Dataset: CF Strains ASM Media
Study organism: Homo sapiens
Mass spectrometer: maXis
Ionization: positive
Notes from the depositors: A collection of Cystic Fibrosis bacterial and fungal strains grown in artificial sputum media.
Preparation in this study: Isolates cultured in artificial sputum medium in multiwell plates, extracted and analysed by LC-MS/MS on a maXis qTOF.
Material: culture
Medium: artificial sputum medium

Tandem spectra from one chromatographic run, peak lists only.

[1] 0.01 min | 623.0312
• Masse 623.031, Int. 100
• Masse 621.198, Int. 7
• Masse 602.015, Int. 5
• Masse 559.017, Int. 6
• Masse 558.014, Int. 47
• Masse 541.003, Int. 15
• Masse 540.005, Int. 80
• Masse 519.994, Int. 6
• Masse 496.001, Int. 8
• Masse 478.981, Int. 7
• Masse 477.987, Int. 34
• Masse 475.990, Int. 16
• Masse 457.978, Int. 9
• Masse 455.991, Int. 13
• Masse 416.949, Int. 9
• Masse 415.974, Int. 10
• Masse 413.977, Int. 11
• Masse 393.972, Int. 23
• Masse 373.967, Int. 5
• Masse 354.935, Int. 5
• Masse 353.950, Int. 8
• Masse 352.945, Int. 7
• Masse 352.024, Int. 5
• Masse 351.957, Int. 19
• Masse 349.966, Int. 11
• Masse 333.954, Int. 6
• Masse 331.951, Int. 9
• Masse 327.962, Int. 6
• Masse 290.926, Int. 7
• Masse 289.941, Int. 7
• Masse 287.943, Int. 10
• Masse 285.944, Int. 5
• Masse 269.930, Int. 9
• Masse 248.918, Int. 8
• Masse 209.763, Int. 5
• Masse 204.973, Int. 9

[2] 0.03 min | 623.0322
• Masse 623.032, Int. 84
• Masse 559.011, Int. 6
• Masse 558.015, Int. 37
• Masse 541.010, Int. 5
• Masse 540.005, Int. 100
• Masse 531.505, Int. 5
• Masse 494.006, Int. 6
• Masse 478.975, Int. 7
• Masse 477.988, Int. 31
• Masse 476.999, Int. 6
• Masse 475.995, Int. 14
• Masse 457.983, Int. 7
• Masse 455.986, Int. 11
• Masse 416.954, Int. 5
• Masse 415.972, Int. 11
• Masse 414.965, Int. 5
• Masse 413.975, Int. 9
• Masse 395.962, Int. 5
• Masse 393.969, Int. 20
• Masse 373.962, Int. 8
• Masse 371.970, Int. 7
• Masse 353.958, Int. 9
• Masse 351.956, Int. 5
• Masse 331.955, Int. 15
• Masse 329.958, Int. 4
• Masse 292.925, Int. 5
• Masse 289.942, Int. 6
• Masse 287.950, Int. 5
• Masse 271.004, Int. 6
• Masse 270.978, Int. 6
• Masse 269.938, Int. 7
• Masse 249.991, Int. 5
• Masse 248.978, Int. 5
• Masse 227.984, Int. 5
• Masse 191.961, Int. 6
• Masse 125.989, Int. 5

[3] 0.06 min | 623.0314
• Masse 623.034, Int. 86
• Masse 604.546, Int. 5
• Masse 559.016, Int. 6
• Masse 558.016, Int. 40
• Masse 542.018, Int. 5
• Masse 541.006, Int. 22
• Masse 540.007, Int. 100
• Masse 519.995, Int. 6
• Masse 496.002, Int. 5
• Masse 478.996, Int. 8
• Masse 478.963, Int. 5
• Masse 477.990, Int. 30
• Masse 475.993, Int. 26
• Masse 455.988, Int. 22
• Masse 436.775, Int. 5
• Masse 433.992, Int. 5
• Masse 415.971, Int. 19
• Masse 414.958, Int. 5
• Masse 413.978, Int. 12
• Masse 393.972, Int. 30
• Masse 373.965, Int. 7
• Masse 353.955, Int. 11
• Masse 351.960, Int. 6
• Masse 332.018, Int. 6
• Masse 331.953, Int. 16
• Masse 327.962, Int. 6
• Masse 290.929, Int. 7
• Masse 289.941, Int. 9
• Masse 280.791, Int. 5
• Masse 274.930, Int. 5
• Masse 272.939, Int. 6
• Masse 225.930, Int. 6
• Masse 206.968, Int. 6
• Masse 131.957, Int. 5
• Masse 127.991, Int. 8
• Masse 71.938, Int. 5

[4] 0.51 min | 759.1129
• Masse 624.047, Int. 7
• Masse 623.037, Int. 17
• Masse 622.031, Int. 100
• Masse 378.138, Int. 5
• Masse 139.096, Int. 5
• Masse 138.091, Int. 26
• Masse 122.067, Int. 7
• Masse 121.066, Int. 44
• Masse 119.153, Int. 5
• Masse 103.056, Int. 5

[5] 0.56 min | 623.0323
• Masse 623.031, Int. 99
• Masse 559.011, Int. 8
• Masse 558.094, Int. 8
• Masse 558.018, Int. 40
• Masse 541.011, Int. 19
• Masse 540.007, Int. 100
• Masse 538.015, Int. 8
• Masse 478.996, Int. 10
• Masse 477.989, Int. 56
• Masse 475.996, Int. 27
• Masse 457.985, Int. 8
• Masse 456.044, Int. 7
• Masse 455.988, Int. 20
• Masse 416.973, Int. 8
• Masse 415.973, Int. 25
• Masse 413.977, Int. 13
• Masse 394.976, Int. 7
• Masse 393.972, Int. 23
• Masse 391.977, Int. 6
• Masse 373.965, Int. 6
• Masse 371.971, Int. 10
• Masse 368.971, Int. 6
• Masse 365.421, Int. 7
• Masse 353.951, Int. 11
• Masse 351.957, Int. 18
• Masse 349.967, Int. 6
• Masse 331.956, Int. 11
• Masse 330.952, Int. 7
• Masse 291.935, Int. 8
• Masse 290.928, Int. 8
• Masse 269.936, Int. 10
• Masse 267.938, Int. 9
• Masse 226.989, Int. 6
• Masse 210.023, Int. 7
• Masse 169.960, Int. 6
• Masse 164.998, Int. 9

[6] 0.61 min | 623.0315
• Masse 623.032, Int. 100
• Masse 559.013, Int. 7
• Masse 558.013, Int. 27
• Masse 542.013, Int. 4
• Masse 541.016, Int. 8
• Masse 540.008, Int. 70
• Masse 539.906, Int. 4
• Masse 496.998, Int. 4
• Masse 478.988, Int. 4
• Masse 477.989, Int. 26
• Masse 476.992, Int. 4
• Masse 475.991, Int. 18
• Masse 457.980, Int. 8
• Masse 455.986, Int. 14
• Masse 435.977, Int. 6
• Masse 416.956, Int. 5
• Masse 415.975, Int. 13
• Masse 413.971, Int. 16
• Masse 394.970, Int. 4
• Masse 393.970, Int. 11
• Masse 373.968, Int. 5
• Masse 353.960, Int. 8
• Masse 352.943, Int. 5
• Masse 351.957, Int. 9
• Masse 349.962, Int. 6
• Masse 336.951, Int. 4
• Masse 333.947, Int. 9
• Masse 331.951, Int. 5
• Masse 308.947, Int. 7
• Masse 292.924, Int. 7
• Masse 290.932, Int. 5
• Masse 287.944, Int. 7
• Masse 274.931, Int. 6
• Masse 269.942, Int. 5
• Masse 243.941, Int. 6
• Masse 103.003, Int. 4

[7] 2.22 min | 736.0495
• Masse 732.432, Int. 7
• Masse 713.872, Int. 8
• Masse 684.694, Int. 12
• Masse 665.768, Int. 12
• Masse 645.541, Int. 4
• Masse 645.017, Int. 21
• Masse 644.264, Int. 8
• Masse 644.101, Int. 9
• Masse 644.012, Int. 100
• Masse 643.527, Int. 8
• Masse 642.443, Int. 5
• Masse 640.540, Int. 6
• Masse 635.394, Int. 4
• Masse 622.026, Int. 6
• Masse 615.973, Int. 5
• Masse 604.228, Int. 5
• Masse 593.967, Int. 9
• Masse 592.858, Int. 6
• Masse 585.966, Int. 7
• Masse 570.171, Int. 7
• Masse 552.800, Int. 9
• Masse 525.915, Int. 7
• Masse 497.911, Int. 9
• Masse 461.968, Int. 7
• Masse 438.830, Int. 6
• Masse 437.927, Int. 10
• Masse 416.810, Int. 8
• Masse 398.827, Int. 8
• Masse 315.099, Int. 9
• Masse 115.038, Int. 33

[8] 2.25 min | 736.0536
• Masse 677.410, Int. 14
• Masse 648.524, Int. 6
• Masse 648.175, Int. 6
• Masse 646.019, Int. 7
• Masse 645.011, Int. 17
• Masse 644.101, Int. 8
• Masse 644.008, Int. 100
• Masse 629.839, Int. 5
• Masse 628.822, Int. 9
• Masse 627.069, Int. 7
• Masse 626.904, Int. 7
• Masse 623.048, Int. 5
• Masse 609.748, Int. 6
• Masse 586.756, Int. 8
• Masse 584.774, Int. 5
• Masse 569.967, Int. 8
• Masse 566.938, Int. 8
• Masse 564.901, Int. 7
• Masse 549.412, Int. 7
• Masse 521.343, Int. 14
• Masse 516.598, Int. 5
• Masse 514.819, Int. 7
• Masse 510.817, Int. 9
• Masse 502.584, Int. 6
• Masse 495.882, Int. 10
• Masse 455.908, Int. 6
• Masse 442.983, Int. 9
• Masse 407.291, Int. 11
• Masse 388.255, Int. 7
• Masse 372.991, Int. 8
• Masse 371.150, Int. 8
• Masse 350.420, Int. 6
• Masse 268.999, Int. 10
• Masse 221.083, Int. 9
• Masse 188.069, Int. 7
• Masse 115.038, Int. 21

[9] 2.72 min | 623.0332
• Masse 623.032, Int. 100
• Masse 559.023, Int. 7
• Masse 558.016, Int. 21
• Masse 541.004, Int. 22
• Masse 540.005, Int. 98
• Masse 494.005, Int. 8
• Masse 478.996, Int. 13
• Masse 477.993, Int. 51
• Masse 475.989, Int. 29
• Masse 455.992, Int. 22
• Masse 416.979, Int. 7
• Masse 415.978, Int. 12
• Masse 413.974, Int. 37
• Masse 411.980, Int. 7
• Masse 396.951, Int. 8
• Masse 393.973, Int. 17
• Masse 373.962, Int. 7
• Masse 353.957, Int. 13
• Masse 333.950, Int. 10
• Masse 333.008, Int. 7
• Masse 331.958, Int. 10
• Masse 318.127, Int. 7
• Masse 315.156, Int. 7
• Masse 294.935, Int. 7
• Masse 292.941, Int. 7
• Masse 291.938, Int. 9
• Masse 290.926, Int. 7
• Masse 289.942, Int. 11
• Masse 288.935, Int. 7
• Masse 270.982, Int. 7
• Masse 269.938, Int. 9
• Masse 268.991, Int. 8
• Masse 250.935, Int. 7
• Masse 248.984, Int. 12
• Masse 168.002, Int. 8
• Masse 125.991, Int. 7

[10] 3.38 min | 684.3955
• Masse 684.395, Int. 15
• Masse 645.011, Int. 13
• Masse 495.267, Int. 16
• Masse 493.260, Int. 13
• Masse 476.158, Int. 15
• Masse 471.100, Int. 14
• Masse 468.976, Int. 15
• Masse 456.278, Int. 18
• Masse 455.287, Int. 16
• Masse 417.188, Int. 13
• Masse 415.245, Int. 13
• Masse 382.946, Int. 13
• Masse 357.222, Int. 13
• Masse 356.220, Int. 18
• Masse 344.160, Int. 14
• Masse 328.233, Int. 16
• Masse 324.090, Int. 13
• Masse 310.329, Int. 13
• Masse 268.132, Int. 16
• Masse 259.116, Int. 15
• Masse 245.140, Int. 15
• Masse 243.175, Int. 16
• Masse 243.131, Int. 100
• Masse 241.972, Int. 16
• Masse 231.115, Int. 17
• Masse 230.113, Int. 55
• Masse 229.152, Int. 25
• Masse 213.101, Int. 13
• Masse 213.084, Int. 14
• Masse 209.079, Int. 12
• Masse 202.079, Int. 14
• Masse 199.143, Int. 15
• Masse 185.172, Int. 15
• Masse 173.097, Int. 15
• Masse 112.891, Int. 14
• Masse 86.095, Int. 14

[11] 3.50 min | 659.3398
• Masse 659.339, Int. 13
• Masse 570.223, Int. 9
• Masse 562.262, Int. 13
• Masse 560.272, Int. 9
• Masse 499.238, Int. 10
• Masse 490.240, Int. 10
• Masse 489.237, Int. 27
• Masse 485.157, Int. 9
• Masse 479.264, Int. 10
• Masse 421.139, Int. 10
• Masse 420.218, Int. 10
• Masse 416.299, Int. 9
• Masse 397.197, Int. 8
• Masse 392.233, Int. 10
• Masse 392.187, Int. 34
• Masse 388.238, Int. 11
• Masse 376.207, Int. 9
• Masse 369.093, Int. 9
• Masse 341.157, Int. 10
• Masse 316.176, Int. 16
• Masse 269.173, Int. 9
• Masse 268.165, Int. 13
• Masse 247.114, Int. 11
• Masse 246.118, Int. 20
• Masse 245.115, Int. 100
• Masse 244.120, Int. 9
• Masse 227.105, Int. 11
• Masse 224.081, Int. 11
• Masse 223.139, Int. 9
• Masse 217.133, Int. 60
• Masse 171.110, Int. 9
• Masse 169.100, Int. 10
• Masse 143.117, Int. 11
• Masse 126.055, Int. 12
• Masse 120.081, Int. 8
• Masse 48.985, Int. 10

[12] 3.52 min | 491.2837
• Masse 450.744, Int. 15
• Masse 442.811, Int. 12
• Masse 418.215, Int. 13
• Masse 413.095, Int. 13
• Masse 409.203, Int. 15
• Masse 402.200, Int. 16
• Masse 377.241, Int. 13
• Masse 372.024, Int. 12
• Masse 368.101, Int. 14
• Masse 365.117, Int. 15
• Masse 341.197, Int. 13
• Masse 308.989, Int. 13
• Masse 283.147, Int. 14
• Masse 277.145, Int. 17
• Masse 268.165, Int. 13
• Masse 258.076, Int. 13
• Masse 236.151, Int. 15
• Masse 235.146, Int. 12
• Masse 231.162, Int. 17
• Masse 229.152, Int. 82
• Masse 227.106, Int. 21
• Masse 216.123, Int. 52
• Masse 211.070, Int. 13
• Masse 201.121, Int. 12
• Masse 187.140, Int. 13
• Masse 160.070, Int. 13
• Masse 159.068, Int. 24
• Masse 155.120, Int. 15
• Masse 144.129, Int. 12
• Masse 143.032, Int. 13
• Masse 136.076, Int. 100
• Masse 133.064, Int. 12
• Masse 128.056, Int. 17
• Masse 110.072, Int. 12
• Masse 109.059, Int. 11
• Masse 84.044, Int. 12

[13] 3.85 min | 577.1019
• Masse 575.295, Int. 12
• Masse 486.055, Int. 12
• Masse 485.058, Int. 31
• Masse 479.203, Int. 12
• Masse 447.045, Int. 18
• Masse 441.107, Int. 14
• Masse 439.189, Int. 16
• Masse 432.834, Int. 12
• Masse 431.255, Int. 16
• Masse 430.195, Int. 14
• Masse 430.033, Int. 18
• Masse 429.030, Int. 100
• Masse 427.154, Int. 16
• Masse 417.180, Int. 12
• Masse 412.019, Int. 14
• Masse 411.027, Int. 28
• Masse 405.320, Int. 13
• Masse 399.061, Int. 12
• Masse 393.010, Int. 24
• Masse 389.670, Int. 12
• Masse 372.155, Int. 15
• Masse 356.065, Int. 15
• Masse 311.030, Int. 13
• Masse 298.142, Int. 16
• Masse 289.167, Int. 12
• Masse 279.144, Int. 16
• Masse 261.025, Int. 19
• Masse 235.099, Int. 13
• Masse 233.161, Int. 11
• Masse 228.132, Int. 13
• Masse 170.061, Int. 12
• Masse 157.095, Int. 15
• Masse 130.062, Int. 12
• Masse 116.075, Int. 13
• Masse 102.093, Int. 16
• Masse 86.105, Int. 19

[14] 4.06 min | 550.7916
• Masse 498.274, Int. 6
• Masse 496.249, Int. 8
• Masse 470.233, Int. 6
• Masse 468.257, Int. 6
• Masse 447.875, Int. 6
• Masse 440.940, Int. 6
• Masse 439.263, Int. 6
• Masse 420.972, Int. 7
• Masse 412.216, Int. 6
• Masse 392.162, Int. 6
• Masse 373.141, Int. 6
• Masse 366.214, Int. 9
• Masse 366.151, Int. 7
• Masse 365.217, Int. 30
• Masse 365.067, Int. 10
• Masse 339.173, Int. 6
• Masse 338.222, Int. 6
• Masse 337.222, Int. 24
• Masse 325.706, Int. 9
• Masse 274.103, Int. 6
• Masse 264.144, Int. 8
• Masse 252.130, Int. 8
• Masse 245.132, Int. 14
• Masse 235.143, Int. 19
• Masse 233.118, Int. 7
• Masse 231.114, Int. 13
• Masse 230.112, Int. 100
• Masse 217.133, Int. 7
• Masse 213.085, Int. 6
• Masse 200.857, Int. 6
• Masse 183.157, Int. 7
• Masse 138.136, Int. 7
• Masse 133.062, Int. 7
• Masse 131.011, Int. 7
• Masse 120.077, Int. 6
• Masse 106.950, Int. 12

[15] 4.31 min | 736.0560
• Masse 694.015, Int. 5
• Masse 678.005, Int. 6
• Masse 667.348, Int. 5
• Masse 647.011, Int. 5
• Masse 645.018, Int. 10
• Masse 644.783, Int. 9
• Masse 644.008, Int. 100
• Masse 643.476, Int. 6
• Masse 640.978, Int. 6
• Masse 635.354, Int. 6
• Masse 627.905, Int. 5
• Masse 622.016, Int. 10
• Masse 612.799, Int. 6
• Masse 606.938, Int. 5
• Masse 600.018, Int. 7
• Masse 587.805, Int. 6
• Masse 581.121, Int. 8
• Masse 563.936, Int. 5
• Masse 539.998, Int. 7
• Masse 525.030, Int. 5
• Masse 521.883, Int. 7
• Masse 483.971, Int. 5
• Masse 483.031, Int. 8
• Masse 481.316, Int. 5
• Masse 414.208, Int. 5
• Masse 398.962, Int. 6
• Masse 397.216, Int. 5
• Masse 347.193, Int. 7
• Masse 330.173, Int. 6
• Masse 287.185, Int. 7
• Masse 284.118, Int. 6
• Masse 270.177, Int. 8
• Masse 215.833, Int. 6
• Masse 130.046, Int. 8
• Masse 120.043, Int. 8
• Masse 115.038, Int. 5

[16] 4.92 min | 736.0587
• Masse 696.888, Int. 9
• Masse 648.084, Int. 9
• Masse 645.005, Int. 23
• Masse 644.006, Int. 100
• Masse 641.047, Int. 8
• Masse 632.151, Int. 9
• Masse 628.040, Int. 11
• Masse 598.953, Int. 10
• Masse 594.335, Int. 8
• Masse 582.805, Int. 8
• Masse 534.157, Int. 8
• Masse 528.745, Int. 10
• Masse 488.745, Int. 11
• Masse 486.257, Int. 10
• Masse 481.098, Int. 10
• Masse 450.909, Int. 9
• Masse 435.115, Int. 8
• Masse 433.173, Int. 10
• Masse 421.743, Int. 9
• Masse 411.168, Int. 8
• Masse 369.857, Int. 9
• Masse 358.801, Int. 11
• Masse 347.779, Int. 8
• Masse 322.189, Int. 13
• Masse 290.076, Int. 9
• Masse 251.095, Int. 10
• Masse 240.253, Int. 9
• Masse 191.028, Int. 9
• Masse 174.121, Int. 15
• Masse 164.934, Int. 9
• Masse 159.059, Int. 12
• Masse 143.117, Int. 11
• Masse 142.936, Int. 9
• Masse 128.110, Int. 11
• Masse 121.086, Int. 9
• Masse 115.034, Int. 14

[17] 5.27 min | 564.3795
• Masse 564.378, Int. 100
• Masse 554.011, Int. 28
• Masse 503.275, Int. 25
• Masse 503.088, Int. 29
• Masse 493.737, Int. 19
• Masse 492.969, Int. 36
• Masse 469.191, Int. 40
• Masse 419.416, Int. 30
• Masse 418.037, Int. 32
• Masse 403.969, Int. 23
• Masse 386.901, Int. 43
• Masse 377.187, Int. 28
• Masse 371.131, Int. 31
• Masse 367.152, Int. 24
• Masse 364.722, Int. 20
• Masse 356.996, Int. 27
• Masse 353.698, Int. 29
• Masse 350.911, Int. 54
• Masse 335.187, Int. 47
• Masse 335.111, Int. 40
• Masse 284.152, Int. 36
• Masse 275.012, Int. 23
• Masse 272.023, Int. 25
• Masse 265.133, Int. 41
• Masse 248.923, Int. 38
• Masse 241.135, Int. 46
• Masse 216.935, Int. 54
• Masse 167.049, Int. 53
• Masse 133.067, Int. 33
• Masse 129.102, Int. 45
• Masse 111.099, Int. 39

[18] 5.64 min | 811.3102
• Masse 759.063, Int. 6
• Masse 736.952, Int. 7
• Masse 701.361, Int. 7
• Masse 699.004, Int. 7
• Masse 624.999, Int. 6
• Masse 572.846, Int. 5
• Masse 546.132, Int. 5
• Masse 535.348, Int. 6
• Masse 512.742, Int. 5
• Masse 487.928, Int. 6
• Masse 428.135, Int. 6
• Masse 428.054, Int. 7
• Masse 427.138, Int. 9
• Masse 426.186, Int. 8
• Masse 426.143, Int. 38
• Masse 425.204, Int. 5
• Masse 425.135, Int. 100
• Masse 424.274, Int. 7
• Masse 423.079, Int. 5
• Masse 420.030, Int. 6
• Masse 413.242, Int. 8
• Masse 412.172, Int. 8
• Masse 410.721, Int. 5
• Masse 409.161, Int. 7
• Masse 328.852, Int. 5
• Masse 309.164, Int. 7
• Masse 306.889, Int. 7
• Masse 291.205, Int. 6
• Masse 234.837, Int. 6
• Masse 226.115, Int. 6
• Masse 194.078, Int. 6
• Masse 184.078, Int. 5
• Masse 136.076, Int. 12
• Masse 131.000, Int. 8
• Masse 110.066, Int. 5
• Masse 103.031, Int. 8

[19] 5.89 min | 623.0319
• Masse 623.030, Int. 77
• Masse 558.017, Int. 18
• Masse 542.018, Int. 7
• Masse 541.008, Int. 13
• Masse 540.142, Int. 6
• Masse 540.084, Int. 8
• Masse 540.005, Int. 100
• Masse 515.961, Int. 6
• Masse 478.065, Int. 7
• Masse 477.990, Int. 37
• Masse 475.991, Int. 38
• Masse 458.013, Int. 7
• Masse 455.993, Int. 13
• Masse 437.188, Int. 11
• Masse 416.956, Int. 7
• Masse 415.976, Int. 12
• Masse 393.969, Int. 19
• Masse 391.975, Int. 8
• Masse 383.818, Int. 6
• Masse 371.970, Int. 7
• Masse 354.935, Int. 8
• Masse 352.942, Int. 7
• Masse 349.961, Int. 6
• Masse 331.948, Int. 8
• Masse 329.961, Int. 6
• Masse 289.947, Int. 7
• Masse 287.950, Int. 10
• Masse 286.936, Int. 6
• Masse 269.996, Int. 7
• Masse 269.935, Int. 14
• Masse 268.979, Int. 7
• Masse 226.977, Int. 9
• Masse 203.112, Int. 6
• Masse 168.006, Int. 6
• Masse 127.987, Int. 7
• Masse 125.990, Int. 7

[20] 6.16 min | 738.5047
• Masse 738.498, Int. 97
• Masse 735.031, Int. 12
• Masse 718.281, Int. 10
• Masse 714.232, Int. 10
• Masse 659.872, Int. 10
• Masse 644.004, Int. 30
• Masse 641.290, Int. 12
• Masse 617.680, Int. 10
• Masse 612.027, Int. 17
• Masse 611.255, Int. 13
• Masse 545.003, Int. 10
• Masse 537.018, Int. 11
• Masse 511.109, Int. 10
• Masse 496.266, Int. 11
• Masse 482.088, Int. 12
• Masse 453.144, Int. 13
• Masse 452.007, Int. 10
• Masse 439.192, Int. 10
• Masse 438.196, Int. 47
• Masse 437.194, Int. 100
• Masse 377.125, Int. 12
• Masse 357.157, Int. 12
• Masse 324.132, Int. 13
• Masse 291.225, Int. 15
• Masse 247.999, Int. 16
• Masse 234.173, Int. 13
• Masse 217.128, Int. 11
• Masse 216.119, Int. 11
• Masse 214.896, Int. 14
• Masse 197.195, Int. 14
• Masse 184.072, Int. 12
• Masse 155.029, Int. 11
• Masse 138.059, Int. 11
• Masse 119.084, Int. 14
• Masse 115.075, Int. 11
• Masse 115.039, Int. 14

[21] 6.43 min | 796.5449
• Masse 796.541, Int. 100
• Masse 761.338, Int. 15
• Masse 758.965, Int. 12
• Masse 756.054, Int. 15
• Masse 751.530, Int. 12
• Masse 741.109, Int. 13
• Masse 739.016, Int. 16
• Masse 734.338, Int. 16
• Masse 684.024, Int. 16
• Masse 664.969, Int. 13
• Masse 662.173, Int. 15
• Masse 660.588, Int. 14
• Masse 644.012, Int. 13
• Masse 637.095, Int. 18
• Masse 628.992, Int. 19
• Masse 609.773, Int. 11
• Masse 608.537, Int. 13
• Masse 583.036, Int. 15
• Masse 581.012, Int. 18
• Masse 514.283, Int. 18
• Masse 510.202, Int. 13
• Masse 467.024, Int. 12
• Masse 453.184, Int. 26
• Masse 438.260, Int. 15
• Masse 437.200, Int. 13
• Masse 419.420, Int. 12
• Masse 389.239, Int. 16
• Masse 368.147, Int. 15
• Masse 358.165, Int. 20
• Masse 343.224, Int. 13
• Masse 234.179, Int. 17
• Masse 207.175, Int. 14
• Masse 184.072, Int. 23
• Masse 176.139, Int. 20
• Masse 166.985, Int. 17
• Masse 84.091, Int. 22

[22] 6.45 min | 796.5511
• Masse 796.547, Int. 100
• Masse 795.040, Int. 13
• Masse 789.853, Int. 13
• Masse 789.395, Int. 13
• Masse 777.449, Int. 13
• Masse 761.025, Int. 15
• Masse 751.110, Int. 14
• Masse 740.551, Int. 18
• Masse 732.341, Int. 14
• Masse 731.007, Int. 12
• Masse 705.960, Int. 18
• Masse 704.334, Int. 22
• Masse 691.029, Int. 14
• Masse 684.913, Int. 11
• Masse 681.022, Int. 17
• Masse 669.033, Int. 13
• Masse 661.089, Int. 18
• Masse 651.069, Int. 18
• Masse 638.962, Int. 12
• Masse 619.377, Int. 10
• Masse 580.035, Int. 11
• Masse 554.798, Int. 16
• Masse 525.054, Int. 10
• Masse 520.232, Int. 17
• Masse 515.144, Int. 11
• Masse 477.321, Int. 14
• Masse 450.298, Int. 20
• Masse 434.220, Int. 13
• Masse 415.019, Int. 13
• Masse 338.244, Int. 16
• Masse 319.231, Int. 12
• Masse 272.115, Int. 17
• Masse 209.053, Int. 10
• Masse 208.129, Int. 19
• Masse 188.962, Int. 13
• Masse 119.086, Int. 11

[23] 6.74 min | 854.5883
• Masse 854.586, Int. 100
• Masse 850.320, Int. 72
• Masse 848.721, Int. 60
• Masse 846.499, Int. 59
• Masse 842.848, Int. 37
• Masse 819.517, Int. 51
• Masse 813.598, Int. 53
• Masse 795.679, Int. 60
• Masse 795.583, Int. 55
• Masse 794.578, Int. 83
• Masse 765.083, Int. 47
• Masse 740.865, Int. 40
• Masse 735.032, Int. 48
• Masse 728.456, Int. 47
• Masse 716.381, Int. 60
• Masse 697.376, Int. 69
• Masse 644.013, Int. 68
• Masse 620.174, Int. 39
• Masse 602.524, Int. 40
• Masse 580.757, Int. 56
• Masse 577.528, Int. 84
• Masse 546.346, Int. 77
• Masse 474.870, Int. 39
• Masse 460.248, Int. 55
• Masse 448.860, Int. 49
• Masse 444.219, Int. 43
• Masse 373.256, Int. 63
• Masse 344.137, Int. 55
• Masse 340.280, Int. 44
• Masse 321.141, Int. 45
• Masse 312.957, Int. 80
• Masse 302.178, Int. 68
• Masse 283.010, Int. 48
• Masse 251.064, Int. 57
• Masse 204.955, Int. 55
• Masse 185.042, Int. 71

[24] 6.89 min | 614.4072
• Masse 579.316, Int. 6
• Masse 558.230, Int. 7
• Masse 552.977, Int. 11
• Masse 522.969, Int. 7
• Masse 517.193, Int. 7
• Masse 507.251, Int. 8
• Masse 494.307, Int. 8
• Masse 475.212, Int. 8
• Masse 471.057, Int. 12
• Masse 441.136, Int. 8
• Masse 412.023, Int. 5
• Masse 406.000, Int. 9
• Masse 402.244, Int. 12
• Masse 382.126, Int. 7
• Masse 373.029, Int. 7
• Masse 372.902, Int. 9
• Masse 372.170, Int. 10
• Masse 366.284, Int. 10
• Masse 364.300, Int. 7
• Masse 356.845, Int. 6
• Masse 321.230, Int. 7
• Masse 320.228, Int. 19
• Masse 319.224, Int. 100
• Masse 319.067, Int. 11
• Masse 315.155, Int. 7
• Masse 289.166, Int. 7
• Masse 287.195, Int. 8
• Masse 281.144, Int. 8
• Masse 266.293, Int. 9
• Masse 260.169, Int. 10
• Masse 253.121, Int. 7
• Masse 243.003, Int. 8
• Masse 216.920, Int. 8
• Masse 198.039, Int. 9
• Masse 182.039, Int. 6
• Masse 87.043, Int. 11

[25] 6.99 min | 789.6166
• Masse 787.669, Int. 7
• Masse 728.918, Int. 6
• Masse 716.514, Int. 6
• Masse 698.012, Int. 6
• Masse 695.126, Int. 5
• Masse 690.658, Int. 8
• Masse 673.618, Int. 8
• Masse 652.545, Int. 6
• Masse 645.334, Int. 6
• Masse 626.352, Int. 5
• Masse 606.552, Int. 5
• Masse 605.559, Int. 14
• Masse 604.526, Int. 8
• Masse 537.857, Int. 9
• Masse 536.245, Int. 5
• Masse 508.883, Int. 6
• Masse 478.251, Int. 10
• Masse 467.221, Int. 10
• Masse 445.208, Int. 9
• Masse 435.091, Int. 6
• Masse 418.073, Int. 7
• Masse 409.284, Int. 6
• Masse 352.295, Int. 6
• Masse 339.294, Int. 11
• Masse 320.222, Int. 7
• Masse 319.046, Int. 6
• Masse 305.168, Int. 9
• Masse 267.267, Int. 5
• Masse 251.978, Int. 9
• Masse 215.135, Int. 8
• Masse 185.074, Int. 6
• Masse 184.074, Int. 100
• Masse 168.068, Int. 10
• Masse 137.059, Int. 11
• Masse 124.997, Int. 11
• Masse 117.097, Int. 8

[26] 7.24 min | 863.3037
• Masse 861.299, Int. 9
• Masse 860.531, Int. 11
• Masse 859.521, Int. 9
• Masse 824.949, Int. 14
• Masse 726.815, Int. 15
• Masse 721.114, Int. 9
• Masse 653.871, Int. 13
• Masse 623.022, Int. 9
• Masse 622.111, Int. 12
• Masse 622.024, Int. 100
• Masse 606.550, Int. 15
• Masse 605.619, Int. 9
• Masse 605.545, Int. 12
• Masse 604.568, Int. 14
• Masse 604.507, Int. 11
• Masse 603.535, Int. 12
• Masse 602.490, Int. 12
• Masse 601.061, Int. 12
• Masse 600.214, Int. 9
• Masse 599.508, Int. 9
• Masse 537.830, Int. 10
• Masse 512.197, Int. 10
• Masse 478.329, Int. 12
• Masse 440.080, Int. 11
• Masse 428.173, Int. 14
• Masse 374.128, Int. 9
• Masse 341.311, Int. 11
• Masse 299.269, Int. 13
• Masse 261.157, Int. 13
• Masse 243.289, Int. 16
• Masse 242.281, Int. 13
• Masse 242.118, Int. 16
• Masse 186.076, Int. 15
• Masse 184.079, Int. 13
• Masse 133.085, Int. 18
• Masse 126.055, Int. 15

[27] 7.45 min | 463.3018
• Masse 463.301, Int. 100
• Masse 461.280, Int. 8
• Masse 460.273, Int. 7
• Masse 449.222, Int. 12
• Masse 403.262, Int. 11
• Masse 399.208, Int. 5
• Masse 385.194, Int. 5
• Masse 360.358, Int. 6
• Masse 345.237, Int. 7
• Masse 337.192, Int. 8
• Masse 335.162, Int. 5
• Masse 332.949, Int. 12
• Masse 317.358, Int. 12
• Masse 316.215, Int. 8
• Masse 294.887, Int. 7
• Masse 289.210, Int. 6
• Masse 265.259, Int. 9
• Masse 264.266, Int. 7
• Masse 253.150, Int. 14
• Masse 252.796, Int. 11
• Masse 241.154, Int. 6
• Masse 215.906, Int. 8
• Masse 152.873, Int. 9
• Masse 147.123, Int. 7
• Masse 127.037, Int. 10
• Masse 123.080, Int. 6

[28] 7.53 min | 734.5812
• Masse 644.016, Int. 21
• Masse 634.587, Int. 10
• Masse 592.640, Int. 9
• Masse 592.606, Int. 12
• Masse 592.533, Int. 9
• Masse 561.013, Int. 9
• Masse 560.764, Int. 10
• Masse 543.501, Int. 15
• Masse 480.322, Int. 12
• Masse 478.324, Int. 10
• Masse 437.216, Int. 9
• Masse 437.174, Int. 12
• Masse 417.354, Int. 10
• Masse 376.724, Int. 11
• Masse 350.915, Int. 12
• Masse 341.221, Int. 14
• Masse 295.303, Int. 10
• Masse 282.288, Int. 10
• Masse 262.257, Int. 11
• Masse 259.179, Int. 15
• Masse 242.281, Int. 10
• Masse 231.087, Int. 12
• Masse 202.101, Int. 11
• Masse 191.126, Int. 12
• Masse 184.073, Int. 100
• Masse 168.073, Int. 11
• Masse 154.982, Int. 14
• Masse 151.091, Int. 12
• Masse 140.063, Int. 11
• Masse 124.999, Int. 15
• Masse 115.036, Int. 12
• Masse 112.102, Int. 12
• Masse 102.876, Int. 10
• Masse 86.099, Int. 17
• Masse 84.078, Int. 11
• Masse 83.063, Int. 13

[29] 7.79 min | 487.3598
• Masse 487.359, Int. 100
• Masse 483.031, Int. 7
• Masse 460.179, Int. 4
• Masse 456.299, Int. 8
• Masse 448.224, Int. 4
• Masse 446.110, Int. 3
• Masse 390.235, Int. 5
• Masse 371.157, Int. 14
• Masse 355.203, Int. 6
• Masse 351.194, Int. 5
• Masse 343.220, Int. 5
• Masse 337.101, Int. 6
• Masse 281.031, Int. 5
• Masse 248.121, Int. 6
• Masse 233.082, Int. 5
• Masse 231.047, Int. 5
• Masse 204.230, Int. 6
• Masse 202.009, Int. 5
• Masse 188.066, Int. 9
• Masse 123.087, Int. 7
• Masse 100.955, Int. 8

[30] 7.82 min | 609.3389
• Masse 609.338, Int. 100
• Masse 607.448, Int. 5
• Masse 603.491, Int. 6
• Masse 570.356, Int. 7
• Masse 565.657, Int. 5
• Masse 553.319, Int. 5
• Masse 496.063, Int. 6
• Masse 495.320, Int. 6
• Masse 476.943, Int. 7
• Masse 469.389, Int. 6
• Masse 468.366, Int. 7
• Masse 467.387, Int. 15
• Masse 467.281, Int. 9
• Masse 465.024, Int. 5
• Masse 438.389, Int. 8
• Masse 427.100, Int. 7
• Masse 372.987, Int. 8
• Masse 360.339, Int. 8
• Masse 355.256, Int. 5
• Masse 354.159, Int. 7
• Masse 347.846, Int. 6
• Masse 337.243, Int. 5
• Masse 311.139, Int. 6
• Masse 304.162, Int. 7
• Masse 184.071, Int. 7
• Masse 175.098, Int. 7
• Masse 165.928, Int. 6
• Masse 164.085, Int. 8
• Masse 153.996, Int. 9
• Masse 121.073, Int. 6
• Masse 109.099, Int. 10
• Masse 104.107, Int. 10
